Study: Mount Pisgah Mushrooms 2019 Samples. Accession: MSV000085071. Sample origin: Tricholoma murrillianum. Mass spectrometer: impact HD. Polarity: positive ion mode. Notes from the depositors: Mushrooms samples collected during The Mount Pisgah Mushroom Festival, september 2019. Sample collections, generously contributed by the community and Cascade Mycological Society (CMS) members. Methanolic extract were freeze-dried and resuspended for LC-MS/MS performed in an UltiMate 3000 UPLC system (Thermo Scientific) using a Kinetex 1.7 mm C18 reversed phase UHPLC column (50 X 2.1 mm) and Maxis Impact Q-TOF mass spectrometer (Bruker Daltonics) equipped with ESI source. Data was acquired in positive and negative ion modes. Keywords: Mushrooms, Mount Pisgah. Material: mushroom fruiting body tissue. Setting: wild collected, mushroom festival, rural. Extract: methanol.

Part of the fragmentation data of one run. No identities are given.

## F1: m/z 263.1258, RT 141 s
VS >60% at m/z 120.0572.
S 25-60% at m/z 116.0466.
M 5-25% at m/z 70.0369, 103.0293, 121.0610.
W <5% at m/z 84.0542, 86.0694, 119.0250, 147.0914, 158.0990.

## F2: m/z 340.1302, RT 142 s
VS >60% at m/z 117.0309, 132.0583.
M 5-25% at m/z 85.0012, 99.0195, 112.0144, 120.0577, 130.0431, 133.0609, 178.0680.
W <5% at m/z 70.0363, 84.0540, 105.0450, 110.0473, 118.0359, 144.0781, 150.0691, 158.0968, 179.0701, 294.1237.

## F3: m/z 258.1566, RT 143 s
VS >60% at m/z 85.0010.
M 5-25% at m/z 86.0059, 97.0393, 144.0794, 199.0797, 258.1568.
W <5% at m/z 70.0347, 84.0540, 86.0692, 99.0193, 110.0459, 115.0518, 120.0582, 124.0152, 129.0566, 130.0432, 158.0964.

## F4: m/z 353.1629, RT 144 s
VS >60% at m/z 208.0801.
S 25-60% at m/z 148.0542.
M 5-25% at m/z 84.0541, 86.0686, 110.0474, 112.0154, 120.0565, 128.0479, 135.0456, 136.0520, 149.0570, 151.0550, 209.0845, 209.1115.
W <5% at m/z 70.0364, 91.0272, 99.0186, 116.0462, 117.0311, 119.0243, 121.0402, 129.0788, 130.0280, 142.0648, 143.0949, 146.0398, 150.0663, 156.0809, 158.0594, 158.0975, 169.0405, 176.0535, 179.1017, 183.0596, 198.0937, 213.1076.

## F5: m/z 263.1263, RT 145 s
VS >60% at m/z 120.0577.
S 25-60% at m/z 116.0471.
M 5-25% at m/z 70.0367, 86.0687, 103.0291, 121.0598.
W <5% at m/z 84.0539, 93.0423, 110.0445, 112.0170, 128.0836, 130.0639, 144.0807, 156.0559, 156.0799, 158.0971.

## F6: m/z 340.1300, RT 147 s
VS >60% at m/z 132.0584.
S 25-60% at m/z 178.0676.
M 5-25% at m/z 99.0186, 130.0426, 133.0611, 179.0713, 294.1208.
W <5% at m/z 85.0013, 105.0447, 110.0471, 112.0157, 117.0324, 120.0568, 150.0705.

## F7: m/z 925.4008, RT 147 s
VS >60% at m/z 785.4095.
S 25-60% at m/z 139.9888, 261.1158, 279.1259, 554.2297, 786.4168.
M 5-25% at m/z 178.1019, 245.1161, 262.1182, 263.1283, 280.1324, 292.0828, 298.1364, 387.2293, 397.2084, 398.1955, 414.2367, 415.2162, 432.2444, 433.2544, 450.2604, 474.2644, 492.2696, 532.2555, 551.3145, 569.3185, 572.2420, 573.2438, 590.2513, 758.3503, 767.3921, 787.4224, 827.4233, 907.3947, 908.4168, 925.3979.

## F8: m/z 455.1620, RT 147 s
VS >60% at m/z 117.0307, 259.1167.
S 25-60% at m/z 120.0565, 132.0570.
M 5-25% at m/z 70.0362, 72.0534, 85.0009, 86.0695, 99.0183, 110.0476, 116.0462, 129.0789, 144.0458, 144.0779, 156.0820, 157.1127, 162.0564, 169.1157, 171.1295, 178.0682, 182.0639, 183.1333, 185.0781, 185.1452, 197.1106, 208.0872, 213.1064, 213.1436, 227.0898, 230.0939, 231.0850, 260.1208, 294.1219, 295.1212, 344.1725, 453.2283.

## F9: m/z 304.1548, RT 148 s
VS >60% at m/z 188.0529.
S 25-60% at m/z 146.0389, 159.0717.
M 5-25% at m/z 72.0523, 132.0589, 144.0594, 147.0417, 170.0406, 189.0558, 205.0804.
W <5% at m/z 86.0685, 118.0406, 127.0640, 130.0425, 142.0438, 144.0789, 160.0740, 186.0933.

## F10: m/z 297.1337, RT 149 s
VS >60% at m/z 112.0150.
S 25-60% at m/z 297.1324.
M 5-25% at m/z 84.0542, 86.0695, 110.0465, 113.0184, 120.0574, 136.0524, 158.0972, 165.0826, 180.0844, 196.0789, 251.1241, 253.1420.
W <5% at m/z 88.0139, 91.0268, 112.0881, 120.9883, 123.0324, 129.0796, 135.0340, 137.0379, 144.0805, 147.0217, 156.0537, 156.0824, 166.0335, 179.0536, 185.0736, 186.0188, 191.0989, 208.0812, 209.1121, 235.0923, 250.1284, 252.1265.

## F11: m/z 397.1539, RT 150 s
VS >60% at m/z 117.0308.
S 25-60% at m/z 120.0571, 132.0584.
M 5-25% at m/z 84.0169, 85.0010, 86.0690, 99.0185, 116.0470, 118.0340, 162.0721, 163.0556, 178.0676, 235.0918, 294.1216.
W <5% at m/z 70.0366, 84.0537, 102.0309, 110.0461, 121.0605, 130.0419, 133.0631, 136.0526, 138.0696, 142.0659, 158.0963, 169.0780, 175.1004, 177.0720, 187.0907, 194.1002, 213.1074, 213.1459, 234.0962, 253.1089, 291.1227, 295.1269.

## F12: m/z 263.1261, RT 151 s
VS >60% at m/z 120.0574.
S 25-60% at m/z 116.0467.
M 5-25% at m/z 70.0353, 103.0288, 104.0319, 121.0610.
W <5% at m/z 84.0539, 86.0690, 91.0259, 93.0439, 95.0308, 108.0238, 110.0465, 112.0141, 113.0186, 136.0543, 144.0799, 156.0573, 158.0967, 209.0853, 261.0798.

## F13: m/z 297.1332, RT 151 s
VS >60% at m/z 112.0149, 253.1412.
S 25-60% at m/z 297.1332.
M 5-25% at m/z 84.0536, 86.0696, 110.0466, 120.0579, 122.0463, 123.0322, 129.0811, 130.0435, 132.0576, 135.0320, 136.0515, 144.0789, 149.0504, 156.0569, 156.0825, 158.0966, 166.0336, 175.1006, 179.0637, 180.0813, 184.0665, 185.0748, 191.0996, 208.0826, 213.0845, 251.1254, 252.1272, 254.1440, 279.1234.
W <5% at m/z 130.0627, 138.0366, 153.0440, 281.1364.

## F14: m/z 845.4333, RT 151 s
VS >60% at m/z 279.1259, 297.1378, 785.4103, 845.4326.
S 25-60% at m/z 120.0421, 261.1143, 381.1860, 398.1906, 450.2595, 551.3100, 786.4143.
M 5-25% at m/z 102.0298, 152.0865, 154.1021, 194.1000, 262.1184, 263.1295, 280.1311, 281.1401, 289.1470, 298.1422, 299.1533, 382.1919, 387.2248, 397.2102, 399.1960, 414.2367, 415.2237, 432.2483, 433.2407, 474.2594, 492.2711, 552.3130, 569.3209, 611.3334, 787.4188.

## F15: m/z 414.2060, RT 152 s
VS >60% at m/z 177.0718, 229.1392, 412.2069.
S 25-60% at m/z 86.0692, 102.0290, 109.0772, 116.0457, 120.0426, 129.0788, 130.0266, 138.0702, 144.0798, 156.0557, 157.1140, 158.0971, 162.0717, 176.0883, 185.0738, 194.0999, 215.1231, 249.1090, 265.1421, 273.1110, 291.1226, 297.1380, 299.1223, 299.1534, 300.1530, 305.1388, 323.1507, 355.1758, 370.2078, 412.1672.
M 5-25% at m/z 110.0456, 186.0911, 311.1351.

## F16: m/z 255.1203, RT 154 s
VS >60% at m/z 135.0330, 191.1003, 193.1155.
S 25-60% at m/z 150.0578, 209.1112, 255.1209.
M 5-25% at m/z 94.9974, 96.0184, 108.0198, 109.0270, 110.0363, 122.0241, 123.0318, 124.0165, 126.0318, 136.0382, 137.0484, 148.0414, 149.0496, 151.0647, 163.0308, 169.0777, 174.0719, 192.1024, 194.1202, 210.1137, 237.1070.
W <5% at m/z 80.0221, 84.0527, 120.0555, 134.0386, 142.0284, 164.0872, 167.0623, 170.0794, 176.0773.

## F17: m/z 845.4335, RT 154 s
VS >60% at m/z 279.1242, 785.4097, 845.4297.
S 25-60% at m/z 120.0420, 261.1151, 280.1303, 297.1369, 381.1872, 398.1915, 551.3074, 786.4156.
M 5-25% at m/z 102.0300, 152.0855, 263.1282, 281.1371, 293.1038, 298.1399, 299.1523, 360.2032, 380.1759, 382.1922, 397.2136, 399.1985, 415.2194, 432.2513, 433.2436, 445.1549, 450.2579, 474.2578, 475.2643, 492.2770, 534.2962, 552.3154, 569.3175, 623.3575, 787.4239.

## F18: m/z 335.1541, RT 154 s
VS >60% at m/z 158.0974.
M 5-25% at m/z 70.0363, 84.0535, 86.0326, 86.0690, 98.0703, 102.0287, 110.0469, 116.0475, 117.0310, 120.0569, 129.0778, 130.0629, 132.0579, 136.0527, 144.0783, 146.0386, 159.1002, 175.1001, 179.0979.
W <5% at m/z 72.0524, 99.0195, 128.0473, 130.0415, 146.0612, 156.0548, 156.0831, 168.0485, 169.1142, 174.0597, 188.0528, 195.0669, 201.1079, 212.0733, 263.1646, 308.1861.

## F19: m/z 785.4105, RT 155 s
VS >60% at m/z 261.1139, 279.1258, 297.1375, 785.4102.
S 25-60% at m/z 120.0419, 152.0867, 280.1302, 299.1535, 381.1852, 398.1900, 399.1967, 432.2474, 450.2585, 551.3102.
M 5-25% at m/z 102.0296, 154.1025, 170.0991, 262.1187, 263.1300, 281.1395, 289.1463, 298.1416, 307.1577, 380.1786, 382.1938, 397.2103, 414.2367, 415.2260, 433.2391, 435.2350, 436.2402, 451.2632, 468.2709, 533.2971, 552.3115, 569.3239.

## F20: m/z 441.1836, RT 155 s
VS >60% at m/z 357.1721.
S 25-60% at m/z 117.0308, 164.0874, 230.1236, 284.1117.
M 5-25% at m/z 85.0006, 86.0696, 96.0187, 112.0151, 116.0462, 120.0568, 122.0473, 132.0585, 144.0443, 158.0974, 165.0907, 166.0669, 168.0582, 171.0616, 194.0998, 196.1153, 198.0736, 210.0967, 212.1122, 213.1105, 231.1258, 244.0826, 246.0998, 264.1105, 279.1583, 311.1633, 358.1758, 387.1843, 405.1945, 406.1970, 423.2054.

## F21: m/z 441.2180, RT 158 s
VS >60% at m/z 230.1233, 357.1727.
S 25-60% at m/z 164.0874, 212.1121.
M 5-25% at m/z 86.0696, 96.0183, 116.0467, 120.0572, 165.0900, 166.0675, 168.0824, 178.0676, 194.1002, 196.1158, 213.1132, 231.1270, 234.0968, 244.0825, 279.1576, 292.1053, 311.1645, 358.1747, 359.1832, 387.1831, 388.1867, 405.1957, 406.1995, 423.2080.
W <5% at m/z 70.0365, 112.0158, 128.0842, 132.0593, 170.0978, 187.0905, 248.1340, 310.1187.

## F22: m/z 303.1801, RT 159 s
VS >60% at m/z 144.0805.
M 5-25% at m/z 84.0537, 145.0837, 257.1155.
W <5% at m/z 159.0716.

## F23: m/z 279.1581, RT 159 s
VS >60% at m/z 86.0694.
S 25-60% at m/z 120.0574.
M 5-25% at m/z 69.0412, 87.0729, 121.0600, 166.0666.
W <5% at m/z 103.0291, 110.0462, 156.0561.

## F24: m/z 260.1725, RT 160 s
VS >60% at m/z 85.0009.
M 5-25% at m/z 84.0542, 99.0177, 103.0291, 144.0814, 201.0958, 260.1715.
W <5% at m/z 86.0032, 86.0699, 98.0707, 107.0246, 109.0401, 110.0446, 112.0153, 112.0629, 115.0287, 120.0577, 129.0549, 130.0619, 132.0573, 143.0510, 145.0780, 151.0258, 156.0827, 157.0743, 158.0952, 166.0626, 178.0713, 178.1166, 184.0488, 186.0632, 199.0816, 213.1419, 216.0871, 219.0992.

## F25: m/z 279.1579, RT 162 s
VS >60% at m/z 120.0572.
M 5-25% at m/z 84.0540, 86.0693, 103.0309, 110.0469, 132.0588, 156.0562, 157.0468, 166.0673, 172.0566, 182.0407, 190.0701, 200.0541, 218.0653.
W <5% at m/z 70.0362, 84.0159, 95.0369, 99.0187, 100.0505, 107.0248, 112.0154, 117.0316, 121.0582, 128.0427, 129.0501, 129.0782, 130.0422, 144.0573, 145.0465, 146.0374, 158.0982, 165.0860, 176.0489, 248.1395.

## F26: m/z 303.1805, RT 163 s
VS >60% at m/z 144.0806.
S 25-60% at m/z 84.0538.
M 5-25% at m/z 131.0264, 142.1011, 145.0839, 186.0942.
W <5% at m/z 86.0690, 102.0292, 103.0297, 120.0573, 146.0609, 158.0993, 260.1346.

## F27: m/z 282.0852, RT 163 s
VS >60% at m/z 120.0570.
S 25-60% at m/z 200.0530.
M 5-25% at m/z 103.0295, 121.0609, 130.0429, 131.0263, 132.0572, 144.0597, 157.0431, 172.0570, 182.0423, 190.0678, 218.0645.
W <5% at m/z 70.0364, 97.9997, 105.0452, 107.0216, 110.0479, 112.0159, 121.0412, 129.0474, 145.0447, 146.0393, 148.0536, 149.0473, 154.0432, 155.0422, 158.0965, 166.0658, 169.0563, 173.0435, 173.0591, 178.0654, 201.0562, 225.0712.

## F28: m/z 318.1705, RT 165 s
VS >60% at m/z 188.0526.
S 25-60% at m/z 86.0694, 146.0387.
M 5-25% at m/z 144.0595, 159.0717, 189.0564, 205.0813, 214.0695, 242.0657.
W <5% at m/z 69.0409, 70.0358, 110.0465, 118.0422, 120.0560, 130.0424, 132.0575, 137.0365, 141.0801, 147.0423, 156.0572, 157.1133, 158.0974, 160.0712, 170.0421, 186.0717, 196.0609, 197.0417, 212.0522, 216.0718, 274.0949.

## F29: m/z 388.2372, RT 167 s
VS >60% at m/z 158.0972.
M 5-25% at m/z 86.0696, 110.0448, 129.0782, 130.0630, 132.0441, 144.0795, 159.0996, 178.0687, 195.0954, 200.1120, 251.1089, 283.1354, 286.1405.
W <5% at m/z 70.0353, 90.0290, 98.0699, 99.0185, 102.0289, 116.0474, 120.0573, 130.0262, 136.0528, 142.0631, 144.0449, 156.0556, 162.0556, 186.0917, 188.0546, 188.1100, 201.1133, 209.1127, 228.1080, 260.1348, 285.1295, 371.1525.

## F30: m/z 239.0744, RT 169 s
VS >60% at m/z 239.0743.
M 5-25% at m/z 70.0362, 79.0263, 84.0535, 91.0286, 95.0341, 98.9497, 103.0291, 111.0281, 114.0274, 120.0583, 130.0609, 132.0595, 134.0339, 134.0603, 135.0333, 136.0528, 142.0542, 149.0565, 150.0376, 156.0824, 160.0248, 179.0974, 191.1053, 218.1206, 223.1434, 224.0840.
W <5% at m/z 105.0431, 112.0162, 117.0312, 133.0307, 151.0646, 154.0376.

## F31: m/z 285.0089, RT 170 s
VS >60% at m/z 92.0233, 108.0198, 155.9912.
M 5-25% at m/z 93.0263, 109.0229, 110.0360, 129.9941.
W <5% at m/z 65.0092, 80.0210, 131.9920, 156.9947.

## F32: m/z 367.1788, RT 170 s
VS >60% at m/z 208.0803.
S 25-60% at m/z 148.0543.
M 5-25% at m/z 70.0363, 72.0528, 84.0529, 86.0700, 110.0458, 116.0458, 117.0309, 120.0579, 121.0408, 130.0639, 135.0458, 136.0542, 144.0607, 144.0798, 149.0577, 158.0978, 166.0666, 167.0710, 192.0844, 201.1053, 207.0963, 209.0843, 253.1057, 265.1235, 307.1175.
W <5% at m/z 146.0384, 151.0568, 159.0716, 176.0510, 178.0699, 198.0952, 209.1113, 210.0908, 228.1089.

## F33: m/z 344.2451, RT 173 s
VS >60% at m/z 86.0697.
S 25-60% at m/z 185.1465.
M 5-25% at m/z 70.0363, 72.0517, 87.0726, 132.0793, 164.0864, 183.0954, 186.1504, 188.1115, 192.0841, 200.1115, 213.1426, 228.1088, 231.1549.
W <5% at m/z 84.0164, 84.0538, 107.0253, 116.0469, 120.0584, 130.0444, 132.0586, 133.0084, 142.0648, 144.0454, 144.0800, 150.0342, 158.0988, 170.0619, 170.0983, 183.1298, 199.1650, 213.0934, 227.0641, 229.1403, 245.1713.

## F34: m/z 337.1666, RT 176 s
VS >60% at m/z 132.0585, 192.0842.
M 5-25% at m/z 105.0450, 120.0570, 130.0419, 133.0618, 135.0583, 176.9820, 193.0875.
W <5% at m/z 105.0088, 117.0334, 119.0489, 120.9870, 133.0061, 136.0403, 148.0391, 178.0678, 180.0810, 226.0894, 337.1657.

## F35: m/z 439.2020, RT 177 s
VS >60% at m/z 117.0308, 130.0637, 246.1195.
S 25-60% at m/z 208.0804.
M 5-25% at m/z 84.0536, 85.0015, 99.0185, 131.0675, 132.0586, 148.0544, 178.0673, 192.0843, 228.1082, 229.1390, 247.1225, 277.1418.
W <5% at m/z 72.0525, 86.0692, 100.0218, 116.0471, 118.0344, 120.0576, 135.0452, 144.0807, 145.0292, 146.0388, 158.0996, 183.1321, 200.1106, 209.0832, 211.1265, 214.0919, 439.2020.

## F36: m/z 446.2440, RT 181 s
VS >60% at m/z 158.0976.
M 5-25% at m/z 99.0174, 116.0471, 120.0575, 159.1005, 200.1103, 331.1511, 444.2401.
W <5% at m/z 70.0358, 84.0539, 86.0691, 98.0701, 102.0291, 110.0464, 117.0304, 132.0423, 136.0534, 143.0965, 144.0802, 146.0598, 146.0967, 159.0702, 171.0958, 197.1120, 198.0946, 201.1097, 202.0697, 225.1097, 228.1092, 243.1193, 263.1256, 268.1174, 281.1021, 287.1482, 315.1439, 332.1555.

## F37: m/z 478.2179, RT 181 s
VS >60% at m/z 117.0307.
S 25-60% at m/z 246.1194.
M 5-25% at m/z 85.0011, 86.0703, 99.0179, 118.0350, 130.0642, 144.0591, 158.0975, 175.0999, 217.0813, 218.0879, 247.1231, 260.1357, 263.1259, 274.1512, 476.2670, 478.2234.
W <5% at m/z 70.0360, 84.0531, 116.0462, 120.0579, 136.0534, 144.0816, 158.0662, 186.0587, 187.1253, 188.0527, 192.0841, 200.1094, 201.1085, 228.1085, 276.1117, 317.1604, 331.1503, 363.1765.

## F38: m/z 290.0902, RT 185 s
VS >60% at m/z 170.0778, 198.0742.
S 25-60% at m/z 153.0491, 181.0470, 226.0708, 244.0823.
M 5-25% at m/z 103.0285, 115.0300, 117.0453, 120.0574, 132.0571, 141.0480, 143.0632, 154.0517, 156.0602, 168.0596, 171.0802, 180.0624, 182.0500, 183.0499, 184.0556, 196.0583, 197.0652, 199.0775, 208.0588, 224.0562, 227.0739, 245.0838.
W <5% at m/z 105.0449, 107.0229, 131.0276, 144.0600, 160.0532, 186.0729, 192.0858, 209.0441.

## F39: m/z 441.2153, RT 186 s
VS >60% at m/z 178.0675, 280.1054, 282.1183, 328.1264.
S 25-60% at m/z 70.0353, 86.0694, 117.0303, 120.0576, 132.0581, 136.0533, 144.0797, 158.0983, 169.1128, 185.1462, 186.0916, 188.0533, 191.0991, 197.1133, 213.1433, 249.1444, 255.1217, 262.0949, 264.1076, 396.2082, 426.1868, 439.1772, 439.2122.
M 5-25% at m/z 183.1290, 211.1288, 212.0775, 214.0559, 283.1323, 294.1251, 397.1734, 408.1763, 438.1786.

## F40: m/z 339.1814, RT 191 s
VS >60% at m/z 112.0152, 339.1822.
M 5-25% at m/z 86.0691, 113.0189, 120.0562, 132.0780, 140.0851, 179.0981, 180.0838, 293.1728.
W <5% at m/z 84.0525, 91.0280, 112.0548, 127.0100, 128.0467, 130.0417, 130.0652, 144.0815, 148.0549, 152.0876, 154.1376, 182.1379, 200.1121, 208.0809, 209.0862, 235.0926, 294.1783.
